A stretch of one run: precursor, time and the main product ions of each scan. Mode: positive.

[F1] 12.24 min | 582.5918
193.0750		12
253.1015		11
281.2868		18
282.2737		100
283.2865		12
299.3018		28
300.3134		12
314.7806		12
537.5255		12
538.5405		13

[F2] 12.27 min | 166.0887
83.0438		28
84.0472		17
96.0533		13
107.0496		16
108.0528		12
118.0512		14
121.8529		12
123.0667		26
124.0755		100
125.0803		10

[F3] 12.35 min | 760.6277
256.8159		64
428.6938		34
432.6925		75
434.6926		39
486.6584		32
490.6501		46
546.6143		90
548.6100		100
550.6061		34
644.5609		41

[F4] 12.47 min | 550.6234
163.0153		15
196.8578		20
200.8501		19
238.2620		15
258.8101		17
295.1957		15
298.3494		15
315.1475		16
408.7318		15
550.6280		100

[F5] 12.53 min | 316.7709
80.9340		60
91.0420		59
138.8966		74
170.0353		48
196.8544		76
213.1025		100
238.0966		51
256.1546		50
278.1342		58
315.1700		83

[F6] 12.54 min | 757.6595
254.8147		59
372.7276		66
374.7376		51
428.6894		57
430.6908		100
432.6914		98
434.6860		69
488.7200		48
546.6124		69
548.6031		89

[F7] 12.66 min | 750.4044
316.7719		13
370.7358		16
372.7292		15
428.6986		34
430.6931		41
432.6919		23
483.6928		21
709.3773		100
710.3839		32
711.3798		76

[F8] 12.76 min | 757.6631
254.8202		36
374.7322		29
428.6927		28
429.0880		25
432.6884		32
434.6850		26
488.6530		48
490.6506		100
544.6130		28
546.6103		43

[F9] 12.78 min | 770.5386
254.8178		20
428.6992		30
430.6961		39
446.6572		20
606.5651		53
608.5615		100
610.5587		44
612.5562		25
664.5331		56
666.5244		57

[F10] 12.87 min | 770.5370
254.8171		38
256.8149		30
314.7775		23
372.7354		34
376.7309		21
430.6910		100
432.6956		20
546.6105		30
606.5718		29
608.5694		45

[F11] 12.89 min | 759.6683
254.8208		55
256.8129		62
430.6926		91
432.6894		47
436.6790		69
486.6600		50
488.6556		96
490.6565		100
546.6114		67
548.6111		86

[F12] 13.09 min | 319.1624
107.0502		12
213.1049		70
214.1074		13
235.0867		12
236.1006		17
237.1035		25
238.1070		28
278.1335		18
302.1332		12
319.1627		100

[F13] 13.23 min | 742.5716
86.0808		9
104.0928		9
112.8813		9
184.0643		100
184.1042		9
185.0681		11
209.0748		11
216.9151		12
228.0084		9
742.5718		20

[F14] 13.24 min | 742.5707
65.9456		11
184.0648		100
185.0616		27
216.9133		19
235.0140		10
430.8124		12
434.8116		11
492.8105		11
625.9382		10
742.5632		11

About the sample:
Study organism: Porites
Mass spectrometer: maXis
Method: maXis QTOF
Data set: Coral Interface Metabolomics
